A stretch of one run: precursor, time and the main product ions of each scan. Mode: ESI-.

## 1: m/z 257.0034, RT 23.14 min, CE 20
ions = [
    (199.2461, 100),
    (241.7305, 75),
    (149.8419, 71),
    (153.1497, 65),
    (215.1271, 65),
    (221.2536, 65),
    (216.9155, 60),
    (230.2443, 56),
    (220.7657, 52),
    (200.8689, 51),
    (118.1370, 47),
    (220.2566, 47),
    (157.9803, 42),
    (164.1496, 40),
    (183.0882, 39),
    (150.0147, 38),
    (157.1118, 37),
    (236.2698, 33)
]

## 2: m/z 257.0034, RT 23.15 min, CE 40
ions = [
    (104.9958, 100),
    (116.8974, 51),
    (119.9350, 14),
    (176.1601, 11),
    (179.2134, 11),
    (250.8469, 10),
    (106.9802, 9),
    (108.8642, 9),
    (118.1521, 9),
    (134.1218, 8),
    (193.8893, 7),
    (222.0567, 7),
    (142.0334, 6),
    (173.0743, 6),
    (146.1244, 6),
    (112.1096, 6),
    (214.2356, 6),
    (231.9397, 6)
]

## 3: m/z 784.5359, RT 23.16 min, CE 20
ions = [
    (228.8696, 100),
    (391.2301, 64),
    (483.0048, 54),
    (279.2401, 48),
    (622.9420, 48),
    (601.3083, 39),
    (620.0110, 27),
    (110.0866, 24),
    (260.7346, 23),
    (697.4761, 22),
    (531.4007, 21),
    (562.4501, 21),
    (687.0030, 19),
    (622.9927, 18),
    (764.7587, 16),
    (365.3418, 16),
    (513.9163, 16),
    (477.5781, 13)
]

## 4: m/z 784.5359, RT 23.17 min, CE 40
ions = [
    (647.0666, 100),
    (112.9856, 100),
    (362.9811, 86),
    (281.2538, 72),
    (283.2616, 59),
    (146.9914, 58),
    (593.3463, 51),
    (152.9984, 45),
    (491.4377, 42),
    (440.4415, 32),
    (410.4563, 30),
    (762.1553, 28),
    (440.3662, 25),
    (651.0534, 21),
    (328.0483, 17),
    (425.3288, 17),
    (739.0952, 17),
    (225.2121, 17)
]

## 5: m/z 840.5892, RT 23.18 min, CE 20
ions = [
    (753.5358, 100),
    (222.9951, 69),
    (325.9912, 59),
    (586.0209, 50),
    (237.0171, 38),
    (505.2195, 32),
    (780.5856, 31),
    (538.9891, 26),
    (267.0250, 22),
    (210.7547, 18),
    (536.0791, 14),
    (628.8902, 10),
    (495.2994, 8),
    (669.3575, 8),
    (223.0256, 8),
    (487.0612, 7),
    (540.8202, 7),
    (335.2407, 6)
]

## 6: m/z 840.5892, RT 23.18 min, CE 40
ions = [
    (487.0025, 100),
    (194.8794, 67),
    (283.2704, 61),
    (105.0181, 60),
    (467.3676, 56),
    (698.7354, 37),
    (489.1231, 31),
    (617.0197, 30),
    (363.3328, 25),
    (164.0237, 19),
    (790.7646, 18),
    (435.9939, 16),
    (438.2290, 14),
    (187.8660, 11),
    (398.7198, 11),
    (534.7251, 9),
    (394.8900, 9),
    (513.1833, 8)
]

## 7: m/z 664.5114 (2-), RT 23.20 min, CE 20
ions = [
    (112.9862, 100),
    (159.0091, 77),
    (937.2277, 74),
    (242.9818, 66),
    (540.0782, 62),
    (308.1507, 58),
    (208.9866, 57),
    (639.1858, 55),
    (767.0701, 53),
    (281.7028, 47),
    (231.0864, 41),
    (632.1205, 33),
    (838.9808, 28),
    (313.0418, 26),
    (339.1046, 26),
    (365.0257, 25),
    (724.9854, 21),
    (113.8099, 17)
]

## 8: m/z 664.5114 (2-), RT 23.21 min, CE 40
ions = [
    (406.9330, 100),
    (214.7988, 88),
    (175.9995, 79),
    (415.0128, 72),
    (1264.4846, 57),
    (364.9766, 55),
    (366.7320, 51),
    (1125.5948, 50),
    (680.9291, 48),
    (100.9329, 47),
    (330.9893, 45),
    (265.1579, 40),
    (1172.8188, 37),
    (992.6796, 34),
    (249.3400, 33),
    (422.0152, 28),
    (380.9040, 22),
    (213.9507, 20)
]

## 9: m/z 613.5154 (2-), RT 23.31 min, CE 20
ions = [
    (410.0768, 100),
    (319.9202, 80),
    (506.0023, 67),
    (856.3102, 51),
    (421.0269, 45),
    (340.9825, 35),
    (761.4847, 26),
    (108.5595, 24),
    (788.5349, 24),
    (168.2900, 23),
    (178.9902, 22),
    (611.0893, 19),
    (123.0620, 17),
    (1149.1158, 16),
    (557.2616, 15),
    (660.8303, 15),
    (213.3773, 14),
    (124.2710, 14)
]

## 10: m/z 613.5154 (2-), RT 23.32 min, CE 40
ions = [
    (148.7550, 100),
    (145.6835, 97),
    (313.1240, 79),
    (494.7011, 58),
    (377.4219, 48),
    (1056.2681, 43),
    (206.3407, 43),
    (176.7005, 34),
    (745.3940, 33),
    (1050.4579, 32),
    (1042.3595, 32),
    (148.7798, 32),
    (759.1445, 31),
    (1131.9031, 29),
    (394.6758, 28),
    (335.4573, 28),
    (216.8541, 27),
    (276.9844, 25)
]

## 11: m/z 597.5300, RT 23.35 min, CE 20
ions = [
    (551.5275, 100),
    (273.2767, 87),
    (453.0055, 82),
    (573.0039, 74),
    (553.0079, 50),
    (182.9917, 46),
    (241.0050, 42),
    (181.0608, 32),
    (574.5444, 27),
    (429.1447, 25),
    (324.7194, 19),
    (349.6775, 19),
    (184.9845, 18),
    (360.6784, 16),
    (350.3410, 16),
    (409.6866, 14),
    (446.7512, 14),
    (552.2397, 14)
]

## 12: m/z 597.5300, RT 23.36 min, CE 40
ions = [
    (252.2319, 100),
    (289.9821, 57),
    (503.4994, 54),
    (569.8871, 22),
    (370.1889, 17),
    (455.2494, 16),
    (214.2456, 13),
    (288.8549, 13),
    (441.8851, 13),
    (290.0276, 12),
    (157.8798, 11),
    (203.1221, 11),
    (301.8015, 11),
    (272.1109, 11),
    (348.8134, 10),
    (551.5797, 10),
    (422.0298, 9),
    (516.0542, 9)
]

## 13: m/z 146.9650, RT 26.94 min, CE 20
ions = [
    (143.1141, 100),
    (105.0352, 86),
    (131.8809, 82),
    (125.0665, 80),
    (117.8802, 55),
    (128.9232, 50),
    (101.8949, 36),
    (124.0746, 32),
    (138.1298, 32),
    (102.1197, 27),
    (114.9058, 27)
]

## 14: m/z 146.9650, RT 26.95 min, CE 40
ions = [
    (107.0940, 100),
    (121.8348, 64),
    (104.8749, 50),
    (139.1614, 42),
    (132.8322, 36),
    (111.8591, 35),
    (119.0608, 35)
]

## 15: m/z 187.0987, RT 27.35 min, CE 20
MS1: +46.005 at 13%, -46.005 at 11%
ions = [
    (116.9957, 100),
    (125.0997, 54),
    (168.9311, 10),
    (181.2211, 5)
]

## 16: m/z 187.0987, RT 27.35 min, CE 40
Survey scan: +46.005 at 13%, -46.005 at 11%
ions = [
    (163.0997, 100),
    (119.0798, 11),
    (121.0188, 10),
    (128.0116, 7),
    (163.0411, 6),
    (156.9158, 6),
    (180.8658, 5)
]

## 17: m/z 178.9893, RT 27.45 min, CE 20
ions = [
    (135.0539, 100),
    (138.9974, 93),
    (148.0673, 92),
    (147.1221, 87),
    (149.8076, 77),
    (121.9307, 73),
    (171.1662, 67),
    (116.9948, 67),
    (134.0175, 67),
    (105.8885, 60),
    (109.1401, 60),
    (145.8093, 53),
    (151.9626, 40),
    (116.1053, 33),
    (133.1335, 33),
    (143.9388, 33),
    (174.8888, 33)
]

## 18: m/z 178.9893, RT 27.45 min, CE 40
ions = [
    (168.9698, 100),
    (123.9004, 21),
    (102.9575, 16),
    (111.0663, 12),
    (121.0494, 11),
    (126.0146, 9),
    (160.8038, 9),
    (121.8578, 8),
    (104.9924, 8),
    (114.8859, 8),
    (108.1291, 7),
    (141.0255, 6),
    (129.0100, 5),
    (123.8635, 5),
    (132.0865, 5),
    (146.9070, 5),
    (110.0938, 5),
    (118.9433, 5)
]

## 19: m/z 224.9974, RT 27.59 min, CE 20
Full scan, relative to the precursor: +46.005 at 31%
ions = [
    (154.9884, 100),
    (157.0770, 56),
    (163.0411, 42),
    (186.1497, 29),
    (213.8087, 27),
    (104.1037, 25),
    (130.1221, 25),
    (128.0339, 19),
    (114.8835, 17),
    (181.0012, 16),
    (221.9057, 16),
    (142.1382, 16),
    (104.1320, 14),
    (143.9138, 13),
    (212.8943, 13),
    (192.7678, 13),
    (151.0953, 12),
    (110.9702, 12)
]

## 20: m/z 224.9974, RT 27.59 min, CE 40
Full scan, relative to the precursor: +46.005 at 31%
ions = [
    (154.9931, 100),
    (115.0960, 11),
    (198.2316, 11),
    (204.2388, 8),
    (155.9722, 8),
    (117.0553, 7),
    (113.8922, 7),
    (191.0531, 7),
    (140.9636, 6),
    (187.7755, 6),
    (188.8872, 6),
    (161.0275, 6),
    (216.9565, 6),
    (123.1624, 5),
    (115.9742, 5),
    (192.0829, 4),
    (127.0274, 4)
]

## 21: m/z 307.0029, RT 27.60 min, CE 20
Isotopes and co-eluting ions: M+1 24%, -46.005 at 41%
ions = [
    (238.9957, 100),
    (231.9344, 42),
    (225.0136, 36),
    (155.8159, 20),
    (220.8763, 18),
    (290.1682, 17),
    (180.9731, 13),
    (204.0796, 12),
    (286.1549, 11),
    (289.1209, 11),
    (218.2078, 10),
    (154.9924, 10),
    (114.8562, 9),
    (109.9260, 9),
    (176.9731, 9),
    (107.0915, 9),
    (122.9938, 9),
    (102.0354, 8)
]

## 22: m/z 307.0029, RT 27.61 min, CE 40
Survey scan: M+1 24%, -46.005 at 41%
ions = [
    (216.9877, 100),
    (119.9237, 58),
    (190.9906, 47),
    (214.0982, 23),
    (234.0412, 16),
    (281.1545, 12),
    (287.0850, 12),
    (115.0997, 12),
    (149.0514, 12),
    (297.9603, 11),
    (120.0721, 11),
    (104.0009, 11),
    (189.8345, 11),
    (191.1829, 11),
    (270.2787, 10),
    (300.9022, 10),
    (234.0785, 9),
    (219.8956, 8)
]

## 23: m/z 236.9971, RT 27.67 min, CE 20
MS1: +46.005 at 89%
ions = [
    (216.9884, 100),
    (117.1265, 8),
    (160.9040, 7),
    (130.1300, 7),
    (116.1465, 6),
    (141.9643, 5),
    (166.9146, 5),
    (132.0367, 5),
    (160.8671, 5),
    (194.2440, 4),
    (201.1745, 4),
    (209.9370, 4),
    (149.1278, 4),
    (164.1484, 4)
]

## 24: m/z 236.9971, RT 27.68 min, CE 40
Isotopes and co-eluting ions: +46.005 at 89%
ions = [
    (209.9320, 100),
    (196.0783, 96),
    (186.0024, 73),
    (198.0701, 65),
    (235.0316, 60),
    (185.2211, 60),
    (194.0967, 55),
    (158.9036, 50),
    (207.0805, 45),
    (159.0417, 45),
    (210.7998, 42),
    (100.9880, 40),
    (106.1318, 40),
    (137.8235, 40),
    (196.7707, 40),
    (157.9016, 36),
    (206.1806, 36),
    (177.0148, 35)
]

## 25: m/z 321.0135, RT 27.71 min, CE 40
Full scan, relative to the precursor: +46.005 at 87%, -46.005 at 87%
ions = [
    (242.9323, 100),
    (189.7962, 43),
    (228.9841, 43),
    (201.8038, 42),
    (131.0557, 41),
    (272.0879, 41),
    (232.8362, 32),
    (318.1248, 30),
    (273.9780, 28),
    (310.6627, 26),
    (159.0264, 26),
    (194.2428, 24),
    (221.0675, 24),
    (299.7755, 24),
    (152.8444, 22),
    (311.8987, 20),
    (191.0628, 20),
    (132.0007, 19)
]

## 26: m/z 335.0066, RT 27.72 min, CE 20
ions = [
    (141.0164, 100),
    (211.0075, 45),
    (128.1363, 37),
    (152.9863, 13),
    (243.9573, 10),
    (214.9843, 7),
    (320.2180, 7),
    (319.0991, 6),
    (313.0479, 6),
    (231.2731, 6),
    (201.2140, 5),
    (243.7347, 5),
    (278.2646, 5),
    (272.0363, 5),
    (154.8756, 5),
    (274.0700, 5),
    (281.7874, 5),
    (213.9406, 5)
]

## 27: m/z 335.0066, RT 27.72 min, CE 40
ions = [
    (190.9917, 100),
    (204.9650, 65),
    (114.9982, 35),
    (315.9087, 28),
    (191.0181, 14),
    (230.2907, 9),
    (183.2251, 8),
    (161.0672, 8),
    (305.6915, 7),
    (201.2584, 6),
    (148.9580, 6),
    (239.7562, 5),
    (320.1807, 5),
    (328.2498, 5),
    (106.1033, 5),
    (311.0396, 4),
    (130.8886, 4),
    (324.3686, 4)
]

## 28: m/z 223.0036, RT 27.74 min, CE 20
ions = [
    (202.9930, 100),
    (221.2174, 25),
    (119.0191, 20),
    (120.0378, 18),
    (155.9198, 18),
    (117.1415, 16),
    (104.9924, 14),
    (161.1463, 14),
    (142.9519, 12),
    (198.8292, 11),
    (135.9970, 9),
    (138.9196, 9),
    (183.8751, 8),
    (207.1055, 8),
    (216.2012, 8),
    (179.0895, 7),
    (162.9080, 7),
    (187.0094, 7)
]

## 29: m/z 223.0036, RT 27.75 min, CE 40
ions = [
    (116.9917, 100),
    (112.9169, 10),
    (119.9236, 7),
    (206.9154, 6),
    (177.2184, 6),
    (140.1146, 5),
    (121.9423, 5),
    (134.9812, 5),
    (147.1559, 5),
    (115.1333, 5),
    (218.2489, 5),
    (120.9117, 4),
    (175.1418, 4)
]

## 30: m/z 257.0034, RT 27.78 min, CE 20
ions = [
    (216.9877, 100),
    (104.9967, 65),
    (167.8532, 42),
    (120.9919, 40),
    (217.2597, 11),
    (232.8832, 8),
    (245.1861, 7),
    (106.8818, 6),
    (151.8317, 6),
    (249.1880, 5),
    (201.1499, 5),
    (194.1362, 4),
    (165.1298, 4),
    (155.9070, 4),
    (156.9027, 4)
]

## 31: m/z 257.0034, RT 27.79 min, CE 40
ions = [
    (104.9589, 100),
    (116.9954, 75),
    (196.9641, 35),
    (242.0117, 22),
    (240.9582, 12),
    (109.0638, 8),
    (193.8380, 7),
    (185.8936, 7),
    (183.0842, 7),
    (244.0965, 7),
    (240.9960, 6),
    (197.8174, 6),
    (205.2285, 5),
    (176.9639, 5),
    (188.8585, 5),
    (171.1526, 4),
    (219.8492, 4)
]

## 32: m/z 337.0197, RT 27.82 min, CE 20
ions = [
    (127.0404, 100),
    (193.0741, 73),
    (173.0003, 70),
    (232.9852, 65),
    (260.8682, 11),
    (161.8978, 8),
    (216.7834, 7),
    (204.0796, 7),
    (333.0038, 6),
    (325.2207, 6),
    (311.7287, 5),
    (156.8157, 5),
    (312.2979, 5),
    (232.1145, 5),
    (237.0132, 5),
    (281.8195, 4),
    (259.8024, 4),
    (307.6945, 4)
]

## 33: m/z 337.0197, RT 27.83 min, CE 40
ions = [
    (142.9946, 100),
    (108.0320, 68),
    (152.9882, 61),
    (304.3354, 21),
    (153.1198, 13),
    (325.3273, 9),
    (278.0015, 7),
    (256.9370, 6),
    (277.9457, 6),
    (199.8011, 5),
    (172.8213, 5),
    (258.8786, 5),
    (199.1332, 5),
    (245.1208, 5),
    (295.7679, 5),
    (262.8148, 5),
    (230.1907, 4),
    (268.2022, 4)
]

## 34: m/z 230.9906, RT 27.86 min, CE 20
ions = [
    (140.9971, 100),
    (197.7814, 27),
    (163.8679, 14),
    (203.9852, 11),
    (197.2245, 9),
    (110.9124, 9),
    (222.1803, 8),
    (218.1873, 8),
    (162.0527, 7),
    (157.9147, 7),
    (179.0466, 7),
    (213.9099, 7),
    (176.2030, 6),
    (197.8451, 6),
    (127.0192, 5),
    (105.9959, 5),
    (225.0710, 5),
    (154.9967, 5)
]

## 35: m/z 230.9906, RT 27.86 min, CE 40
ions = [
    (116.9951, 100),
    (108.1450, 79),
    (120.9829, 65),
    (180.8842, 38),
    (129.9793, 5),
    (123.8462, 5)
]

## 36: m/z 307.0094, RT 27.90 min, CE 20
ions = [
    (267.0018, 100),
    (178.9860, 20),
    (258.7108, 13),
    (144.8495, 11),
    (268.1965, 7),
    (178.8373, 7),
    (147.1390, 6),
    (129.8288, 5),
    (225.8697, 5),
    (179.9876, 5),
    (294.7520, 5),
    (165.8812, 5),
    (170.8889, 4),
    (213.7523, 4),
    (126.8982, 4)
]

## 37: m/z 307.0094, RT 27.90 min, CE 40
ions = [
    (179.0059, 100),
    (114.9988, 94),
    (116.9951, 73),
    (150.9955, 62),
    (110.1230, 13),
    (205.1538, 11),
    (206.2108, 11),
    (265.0967, 11),
    (235.2608, 10),
    (295.2849, 9),
    (302.7505, 9),
    (209.1519, 9),
    (251.7135, 8),
    (251.8369, 7),
    (204.7606, 6),
    (197.1467, 6),
    (210.1990, 6),
    (147.9921, 6)
]

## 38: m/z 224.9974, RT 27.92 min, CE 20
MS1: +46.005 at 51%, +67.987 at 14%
ions = [
    (111.0047, 100),
    (109.0092, 67),
    (111.0260, 9),
    (182.1818, 9),
    (185.9838, 8),
    (114.0540, 8),
    (137.1549, 8),
    (177.1675, 7),
    (203.0280, 5),
    (221.8073, 5),
    (194.8005, 5),
    (123.8752, 5),
    (196.9119, 4),
    (207.9068, 4),
    (124.0320, 4)
]

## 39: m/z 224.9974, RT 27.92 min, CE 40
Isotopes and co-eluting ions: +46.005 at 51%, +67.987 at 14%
ions = [
    (148.1232, 100),
    (123.9126, 39),
    (192.2034, 37),
    (192.1605, 34),
    (164.8663, 32),
    (142.9935, 29),
    (222.2736, 29),
    (106.8495, 29),
    (106.0997, 27),
    (116.8670, 27),
    (106.9716, 25),
    (109.0315, 22),
    (116.9722, 21),
    (184.0354, 21),
    (202.2114, 21),
    (202.2312, 21),
    (200.8837, 19),
    (166.9666, 19)
]

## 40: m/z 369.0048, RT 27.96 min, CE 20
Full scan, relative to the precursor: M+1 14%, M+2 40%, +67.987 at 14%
ions = [
    (193.0098, 100),
    (205.0049, 82),
    (216.9879, 35),
    (262.9897, 30),
    (244.9741, 29),
    (121.0085, 14),
    (233.0583, 9),
    (193.0535, 7),
    (277.1406, 7),
    (353.3866, 6),
    (306.2098, 5),
    (196.1080, 5),
    (323.7552, 5),
    (279.9200, 4),
    (128.1040, 4)
]

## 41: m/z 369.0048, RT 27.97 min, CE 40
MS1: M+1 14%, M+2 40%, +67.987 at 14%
ions = [
    (205.0069, 100),
    (212.0630, 22),
    (130.0864, 11),
    (356.7539, 9),
    (182.9475, 9),
    (247.7569, 9),
    (149.0132, 8),
    (120.0646, 7),
    (240.9044, 6),
    (134.1423, 6),
    (353.2452, 5),
    (116.0715, 5),
    (296.8751, 5),
    (103.1094, 5),
    (177.1582, 5),
    (222.0248, 5),
    (196.0982, 5),
    (287.2794, 4)
]

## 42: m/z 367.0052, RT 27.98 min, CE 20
ions = [
    (243.0044, 100),
    (116.9946, 59),
    (248.9758, 51),
    (176.9948, 39),
    (303.8343, 17),
    (306.9816, 17),
    (119.1443, 13),
    (331.1411, 12),
    (100.0538, 10),
    (249.0027, 9),
    (252.9996, 8),
    (292.9763, 7),
    (103.0705, 6),
    (189.0640, 6),
    (340.2500, 6),
    (222.9581, 6),
    (298.7951, 6),
    (333.2830, 5)
]

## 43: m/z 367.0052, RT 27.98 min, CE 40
ions = [
    (202.9857, 100),
    (142.9920, 80),
    (125.0017, 49),
    (304.2245, 34),
    (203.8760, 20),
    (177.1535, 13),
    (222.0507, 10),
    (266.2188, 9),
    (348.2280, 7),
    (237.1845, 6),
    (156.8635, 6),
    (126.0809, 5),
    (219.8028, 5),
    (104.0257, 5),
    (133.0132, 5),
    (362.7613, 5),
    (139.8740, 5),
    (286.0786, 5)
]

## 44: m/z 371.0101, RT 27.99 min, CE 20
ions = [
    (116.9952, 100),
    (256.9996, 93),
    (262.9734, 89),
    (240.9848, 61),
    (216.2200, 55),
    (311.1461, 45),
    (267.0084, 40),
    (232.9843, 29),
    (145.0068, 20),
    (333.2576, 8),
    (232.8036, 8),
    (314.8652, 8),
    (241.8549, 8),
    (218.7525, 8),
    (287.8985, 6),
    (179.1350, 6),
    (274.3291, 6),
    (146.9546, 6)
]

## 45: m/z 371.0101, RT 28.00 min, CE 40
ions = [
    (326.3506, 100),
    (218.9768, 73),
    (153.9467, 24),
    (158.1376, 24),
    (188.2427, 21),
    (201.9692, 20),
    (287.8041, 20),
    (219.0149, 15),
    (156.8069, 14),
    (326.9228, 13),
    (282.8770, 13),
    (123.9817, 12),
    (343.1997, 12),
    (359.8272, 11),
    (259.0916, 10),
    (125.8742, 10),
    (271.9618, 9),
    (182.1255, 9)
]

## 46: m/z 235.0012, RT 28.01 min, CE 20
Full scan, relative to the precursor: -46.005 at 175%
ions = [
    (121.0078, 100),
    (116.9950, 51),
    (194.9848, 33),
    (109.0348, 17),
    (177.8252, 11),
    (174.1677, 11),
    (125.0330, 10),
    (102.8694, 9),
    (124.1404, 8),
    (171.0252, 7),
    (168.2134, 7),
    (229.0192, 7),
    (188.0127, 5),
    (214.2254, 5),
    (187.1044, 5),
    (144.1099, 5),
    (221.9060, 5),
    (104.0399, 5)
]

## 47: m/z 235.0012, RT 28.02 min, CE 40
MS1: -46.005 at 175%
ions = [
    (173.1562, 100),
    (164.0905, 83),
    (110.1230, 65),
    (212.8334, 65),
    (105.0138, 60),
    (173.8466, 56),
    (111.9548, 56),
    (130.0910, 51),
    (105.9708, 51),
    (210.9859, 42),
    (156.8856, 42),
    (178.9956, 42),
    (194.9412, 42),
    (191.9769, 37),
    (113.9352, 37),
    (140.0981, 37),
    (173.0408, 37),
    (174.8520, 37)
]

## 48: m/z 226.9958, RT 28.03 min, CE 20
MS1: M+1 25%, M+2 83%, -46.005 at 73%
ions = [
    (151.0748, 100),
    (224.8831, 14),
    (212.9856, 11),
    (166.1590, 5),
    (110.1230, 5),
    (220.1431, 4)
]

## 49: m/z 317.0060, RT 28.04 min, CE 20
ions = [
    (145.8835, 100),
    (256.9790, 74),
    (227.9374, 44),
    (228.9893, 42),
    (212.0889, 29),
    (196.9718, 14),
    (271.8756, 13),
    (264.7289, 13),
    (234.9783, 12),
    (141.9714, 9),
    (229.9531, 9),
    (167.1586, 8),
    (236.7938, 7),
    (202.0878, 7),
    (233.8711, 6),
    (227.2407, 6),
    (308.6835, 6),
    (209.9538, 6)
]

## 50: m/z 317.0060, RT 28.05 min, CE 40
ions = [
    (140.9944, 100),
    (311.9109, 35),
    (280.2167, 30),
    (144.8663, 29),
    (215.0404, 16),
    (255.8667, 14),
    (285.6847, 14),
    (248.1511, 14),
    (277.8414, 13),
    (256.1337, 11),
    (138.1175, 11),
    (171.2208, 11),
    (115.0922, 10),
    (124.8775, 10),
    (307.3167, 10),
    (292.0665, 10),
    (246.0524, 9),
    (104.0294, 9)
]

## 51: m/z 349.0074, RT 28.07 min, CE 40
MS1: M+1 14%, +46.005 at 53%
ions = [
    (178.9905, 100),
    (166.9936, 49),
    (244.8596, 20),
    (246.0852, 14),
    (225.1648, 12),
    (168.8091, 12),
    (273.8168, 11),
    (111.9585, 10),
    (318.9501, 10),
    (280.0537, 10),
    (221.0261, 9),
    (162.1678, 9),
    (326.7335, 9),
    (323.3362, 8),
    (289.8959, 8),
    (191.8044, 8),
    (116.9231, 8),
    (197.7717, 7)
]

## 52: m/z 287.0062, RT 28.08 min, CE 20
ions = [
    (178.9962, 100),
    (114.9966, 78),
    (216.9904, 69),
    (269.1372, 69),
    (287.0085, 14),
    (153.0551, 9),
    (213.7868, 9),
    (269.1710, 9),
    (268.8517, 8),
    (278.0501, 7),
    (112.8652, 7),
    (221.1760, 7),
    (271.0795, 7),
    (284.3230, 7),
    (113.9834, 7),
    (225.8697, 7),
    (154.8150, 6),
    (124.0940, 6)
]

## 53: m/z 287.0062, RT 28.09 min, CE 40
ions = [
    (195.7771, 100),
    (128.9988, 96),
    (175.2157, 72),
    (244.8378, 71),
    (160.1640, 58),
    (217.2073, 55),
    (230.2907, 42),
    (205.9613, 34),
    (276.1172, 24),
    (183.0039, 18),
    (127.9421, 16),
    (278.0037, 16),
    (217.8433, 16),
    (225.1909, 16),
    (242.9966, 15),
    (209.0765, 15),
    (264.1183, 12),
    (202.8647, 11)
]

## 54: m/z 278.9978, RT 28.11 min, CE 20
ions = [
    (140.9939, 100),
    (259.9201, 34),
    (143.8345, 27),
    (211.8253, 25),
    (159.8737, 25),
    (205.0642, 24),
    (107.9621, 23),
    (102.0670, 22),
    (172.0361, 22),
    (155.9765, 22),
    (224.0654, 22),
    (185.9079, 20),
    (109.9078, 20),
    (144.1558, 20),
    (161.1775, 17),
    (123.1547, 17),
    (262.2289, 16),
    (276.8802, 16)
]

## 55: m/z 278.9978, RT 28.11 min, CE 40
ions = [
    (140.9934, 100),
    (177.1536, 46),
    (238.9647, 41),
    (271.7018, 19),
    (230.8344, 18),
    (144.9898, 17),
    (244.2072, 14),
    (207.9072, 12),
    (187.1805, 10),
    (167.0430, 10),
    (228.1588, 10),
    (166.1859, 9),
    (228.7947, 9),
    (147.0083, 9),
    (158.1813, 8),
    (202.8200, 8),
    (221.2381, 8),
    (153.8881, 8)
]

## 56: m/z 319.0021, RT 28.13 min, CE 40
ions = [
    (116.9933, 100),
    (163.9881, 53),
    (121.0070, 35),
    (163.0101, 19),
    (101.8739, 17),
    (263.8472, 15),
    (116.9534, 13),
    (115.8881, 12),
    (251.8120, 12),
    (228.2486, 10),
    (230.9295, 10),
    (314.3123, 10),
    (249.9452, 10),
    (288.2998, 10),
    (119.9464, 10),
    (207.0805, 10),
    (261.0311, 9),
    (298.7711, 9)
]

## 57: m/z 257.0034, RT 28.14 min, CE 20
ions = [
    (140.9945, 100),
    (216.9844, 64),
    (180.1369, 10),
    (194.2138, 9),
    (229.1735, 9),
    (116.9896, 8),
    (187.7898, 7),
    (170.8071, 7),
    (125.9521, 6),
    (141.0182, 6),
    (219.7719, 6),
    (104.9034, 6),
    (199.0047, 5),
    (190.7744, 5),
    (245.7907, 5),
    (125.8624, 5),
    (172.8076, 5),
    (179.1117, 5)
]

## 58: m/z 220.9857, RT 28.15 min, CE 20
ions = [
    (147.0050, 100),
    (133.0464, 48),
    (154.9924, 25),
    (100.9670, 13),
    (122.9194, 10),
    (156.1676, 10),
    (204.2435, 9),
    (181.0386, 8),
    (199.7814, 8),
    (142.1301, 7),
    (188.8490, 6),
    (144.9081, 5),
    (178.8042, 5),
    (158.9036, 5),
    (201.9791, 5),
    (209.0046, 5),
    (198.1924, 5),
    (102.9787, 4)
]

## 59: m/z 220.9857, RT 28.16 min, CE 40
ions = [
    (215.9396, 100),
    (206.7748, 88),
    (151.0957, 79),
    (168.0759, 78),
    (210.7791, 71),
    (121.9423, 71),
    (131.0756, 71),
    (214.0728, 71),
    (214.9079, 71),
    (146.1118, 63),
    (117.8915, 62),
    (137.0369, 62),
    (147.9921, 62),
    (147.8906, 54),
    (214.0952, 53),
    (216.0204, 53),
    (218.2232, 45),
    (140.9429, 44)
]

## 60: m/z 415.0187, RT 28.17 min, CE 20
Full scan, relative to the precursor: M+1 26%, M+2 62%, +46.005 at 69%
ions = [
    (232.9997, 100),
    (250.9956, 83),
    (291.0048, 81),
    (304.9842, 59),
    (330.9762, 57),
    (176.9922, 54),
    (248.9916, 52),
    (205.0087, 49),
    (243.0079, 48),
    (290.3163, 27),
    (411.8287, 27),
    (358.9967, 23),
    (363.3642, 17),
    (139.9177, 17),
    (314.8837, 16),
    (144.0014, 15),
    (240.7423, 14),
    (199.1331, 13)
]

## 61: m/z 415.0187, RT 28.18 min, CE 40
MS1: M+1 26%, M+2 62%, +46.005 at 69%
ions = [
    (380.1577, 100),
    (387.1559, 52),
    (252.9268, 43),
    (216.9900, 33),
    (331.7234, 23),
    (355.1075, 18),
    (212.0479, 14),
    (115.1332, 9),
    (401.8081, 8),
    (329.8454, 8),
    (265.0062, 7),
    (346.9977, 7),
    (353.2951, 6),
    (406.4393, 6),
    (193.0149, 6),
    (113.8869, 6),
    (376.9557, 6),
    (167.0925, 5)
]

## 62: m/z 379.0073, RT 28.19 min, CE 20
ions = [
    (290.9812, 100),
    (292.9830, 64),
    (217.0271, 54),
    (256.9721, 30),
    (161.0054, 13),
    (347.0365, 13),
    (347.0624, 12),
    (262.2690, 11),
    (142.8189, 10),
    (319.2730, 9),
    (125.9756, 8),
    (174.8336, 8),
    (248.0087, 7),
    (341.2640, 7),
    (210.1688, 7),
    (357.7988, 6),
    (142.9644, 5),
    (275.0148, 5)
]

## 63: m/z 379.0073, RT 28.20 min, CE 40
ions = [
    (216.9866, 100),
    (221.0069, 96),
    (232.0933, 17),
    (134.9771, 12),
    (318.7949, 11),
    (178.1406, 10),
    (281.1778, 9),
    (325.8418, 9),
    (372.7285, 9),
    (230.1008, 7),
    (211.1579, 7),
    (166.8094, 7),
    (190.9474, 7),
    (142.1466, 7),
    (158.9036, 7),
    (349.1835, 6),
    (299.3121, 6),
    (195.1160, 6)
]

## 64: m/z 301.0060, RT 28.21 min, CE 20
ions = [
    (120.9063, 100),
    (282.1814, 54),
    (194.9755, 53),
    (240.9863, 47),
    (272.8170, 22),
    (191.1060, 19),
    (280.0712, 14),
    (189.7914, 10),
    (247.8609, 10),
    (206.9004, 9),
    (179.1676, 9),
    (222.9479, 9),
    (262.7866, 9),
    (285.0196, 8),
    (250.0936, 8),
    (241.0068, 8),
    (229.9795, 8),
    (259.1136, 8)
]

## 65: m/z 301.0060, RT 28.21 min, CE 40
ions = [
    (151.0001, 100),
    (128.9930, 71),
    (202.2565, 27),
    (225.8070, 12),
    (278.9146, 11),
    (260.3182, 11),
    (254.8167, 11),
    (208.1626, 11),
    (187.0616, 9),
    (208.8152, 9),
    (129.0177, 8),
    (237.2916, 8),
    (182.1724, 7),
    (115.1482, 7),
    (286.7375, 6),
    (134.9166, 6),
    (283.3156, 6),
    (151.0349, 5)
]

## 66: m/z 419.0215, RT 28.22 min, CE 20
ions = [
    (255.0009, 100),
    (112.9847, 86),
    (266.9847, 82),
    (256.9870, 81),
    (191.0077, 73),
    (348.9994, 46),
    (275.0049, 44),
    (214.0275, 30),
    (293.7742, 28),
    (292.9757, 18),
    (273.8859, 10),
    (268.0257, 10),
    (279.0829, 9),
    (392.2139, 9),
    (211.1781, 8),
    (248.9957, 8),
    (224.1227, 8),
    (161.9111, 7)
]

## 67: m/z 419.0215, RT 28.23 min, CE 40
ions = [
    (128.9996, 100),
    (234.9972, 99),
    (244.9847, 68),
    (214.9994, 52),
    (111.0040, 46),
    (270.9838, 41),
    (358.1606, 38),
    (259.1640, 36),
    (236.0061, 32),
    (249.9122, 20),
    (361.1011, 18),
    (203.0181, 14),
    (203.8115, 10),
    (334.2611, 10),
    (252.2591, 9),
    (284.3289, 9),
    (160.8290, 9),
    (251.0017, 9)
]

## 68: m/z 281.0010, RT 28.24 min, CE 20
ions = [
    (240.9890, 100),
    (232.9876, 83),
    (216.9916, 21),
    (229.0470, 21),
    (203.9599, 18),
    (132.0247, 15),
    (142.8231, 14),
    (207.2656, 14),
    (205.1740, 10),
    (175.8925, 9),
    (272.2657, 8),
    (194.0878, 7),
    (272.2371, 7),
    (265.1194, 7),
    (160.8026, 7),
    (124.9125, 6),
    (205.7668, 6),
    (131.9927, 6)
]

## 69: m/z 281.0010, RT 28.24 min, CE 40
ions = [
    (116.9973, 100),
    (135.0056, 60),
    (170.9910, 57),
    (119.0362, 14),
    (129.0087, 7),
    (115.9405, 7),
    (257.2031, 6),
    (252.9443, 6),
    (242.1469, 6),
    (269.1026, 5),
    (259.0296, 5),
    (249.0885, 5),
    (140.9719, 4)
]

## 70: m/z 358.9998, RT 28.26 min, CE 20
ions = [
    (254.9857, 100),
    (223.0059, 59),
    (132.9875, 40),
    (101.0261, 33),
    (318.9807, 20),
    (188.9945, 18),
    (338.9847, 18),
    (223.0322, 7),
    (314.9701, 6),
    (249.0284, 6),
    (241.0499, 6),
    (181.1930, 6),
    (283.8366, 5),
    (136.8213, 4),
    (133.0123, 4)
]

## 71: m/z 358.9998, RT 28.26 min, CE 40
ions = [
    (215.0106, 100),
    (221.9888, 77),
    (229.0058, 28),
    (297.2831, 22),
    (243.1488, 10),
    (188.1246, 7),
    (193.1441, 7),
    (136.1714, 7),
    (170.9889, 7),
    (243.7599, 7),
    (235.0529, 6),
    (263.9138, 6),
    (165.9260, 6),
    (327.1924, 6),
    (297.7803, 6),
    (202.8053, 5),
    (229.0472, 5),
    (282.2223, 5)
]

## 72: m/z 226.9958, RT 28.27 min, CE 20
ions = [
    (206.9857, 100),
    (113.8758, 20),
    (101.0803, 6),
    (127.0745, 5),
    (219.9936, 5),
    (137.0646, 5)
]

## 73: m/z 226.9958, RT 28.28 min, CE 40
ions = [
    (200.9061, 100),
    (114.0651, 73),
    (106.0890, 55),
    (179.0187, 42),
    (123.1198, 40),
    (156.9811, 39),
    (217.2587, 39),
    (185.2259, 34),
    (185.9363, 30),
    (117.1340, 30),
    (142.0057, 30),
    (188.8251, 24),
    (175.9475, 21),
    (100.9321, 21),
    (110.8539, 21),
    (156.8026, 21),
    (196.8626, 21),
    (148.0767, 15)
]

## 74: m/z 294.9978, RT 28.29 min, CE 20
ions = [
    (234.9803, 100),
    (179.0032, 90),
    (254.9831, 59),
    (183.0227, 19),
    (207.9872, 16),
    (216.9872, 14),
    (291.8051, 12),
    (179.0373, 8),
    (160.0366, 8),
    (173.8375, 7),
    (246.9913, 7),
    (106.8567, 6),
    (221.8850, 6),
    (231.9609, 5),
    (234.0412, 5),
    (292.8632, 4),
    (123.0428, 4),
    (239.2235, 4)
]

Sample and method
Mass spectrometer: Agilent 6560 Ion Mobility
Method: negative mode, DDA, reversed phase lipidomics
Run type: pooled QC
Sample: chromatography: Reversed phase; Thermo Hypersil GOLD aQ (100 x 2.1mm,1.9um); material: Kidney
Title: Hypertonic stress promotes intracellular lipid accumulation via glutamine anaplerosis
